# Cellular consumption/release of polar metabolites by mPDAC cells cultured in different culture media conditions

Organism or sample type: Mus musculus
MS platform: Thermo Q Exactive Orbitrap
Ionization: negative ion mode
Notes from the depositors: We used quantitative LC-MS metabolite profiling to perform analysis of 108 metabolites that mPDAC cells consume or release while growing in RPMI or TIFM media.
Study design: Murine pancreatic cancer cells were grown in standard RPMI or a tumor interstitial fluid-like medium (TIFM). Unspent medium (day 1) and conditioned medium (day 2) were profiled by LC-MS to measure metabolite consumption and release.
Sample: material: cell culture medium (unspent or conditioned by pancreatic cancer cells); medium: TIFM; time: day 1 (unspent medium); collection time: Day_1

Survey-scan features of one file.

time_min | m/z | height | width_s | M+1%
5.57 | 865.168 | 2.1e4 | 22 | -
5.59 | 265.077 | 5.6e4 | 22 | -
5.59 | 253.077 | 2.3e4 | 19 | -
5.59 | 334.959 | 2.2e4 | 5 | -
5.59 | 179.087 | 2.1e4 | 29 | -
5.59 | 325.548 | 2.0e4 | 17 | -
5.61 | 598.984 | 3.4e4 | 14 | -
5.61 | 115.004 | 3.3e4 | 20 | -
5.63 | 392.144 | 1.1e5 | 14 | -
5.63 | 104.004 | 3.0e4 | 12 | -
5.65 | 135.946 | 6.1e4 | 33 | -
5.65 | 196.030 | 3.6e4 | 19 | -
5.65 | 159.415 | 1.9e4 | 55 | -
5.67 | 196.905 | 1.0e5 | 52 | -
5.67 | 386.124 | 9.8e4 | 13 | -
5.69 | 350.864 | 9.8e4 | 29 | 31
5.69 | 209.117 | 7.9e4 | 16 | -
5.71 | 74.024 | 7.2e4 | 16 | -
5.71 | 310.905 | 4.5e4 | 34 | 19
5.71 | 184.063 | 3.2e4 | 70 | -
5.71 | 115.922 | 2.7e4 | 17 | -
5.71 | 393.147 | 2.1e4 | 5 | -
5.73 | 322.039 | 2.6e5 | 14 | -
5.73 | 192.913 | 1.3e5 | 150 | -
5.73 | 93.047 | 2.9e4 | 13 | -
5.73 | 499.153 | 2.7e4 | 20 | -
5.73 | 117.037 | 2.3e4 | 18 | -
5.73 | 146.047 | 2.1e4 | 32 | -
5.75 | 316.019 | 1.9e5 | 16 | 11
5.75 | 119.051 | 7.2e4 | 16 | -
5.75 | 159.472 | 3.8e4 | 20 | -
5.75 | 414.879 | 3.4e4 | 30 | -
5.75 | 400.017 | 2.8e4 | 11 | -
5.77 | 170.998 | 2.0e5 | 154 | -
5.77 | 273.885 | 1.2e5 | 35 | -
5.77 | 173.959 | 1.1e5 | 36 | -
5.77 | 91.041 | 1.0e5 | 16 | -
5.77 | 208.936 | 8.2e4 | 30 | -
5.77 | 411.093 | 7.9e4 | 30 | 29
5.77 | 174.956 | 7.5e4 | 38 | -
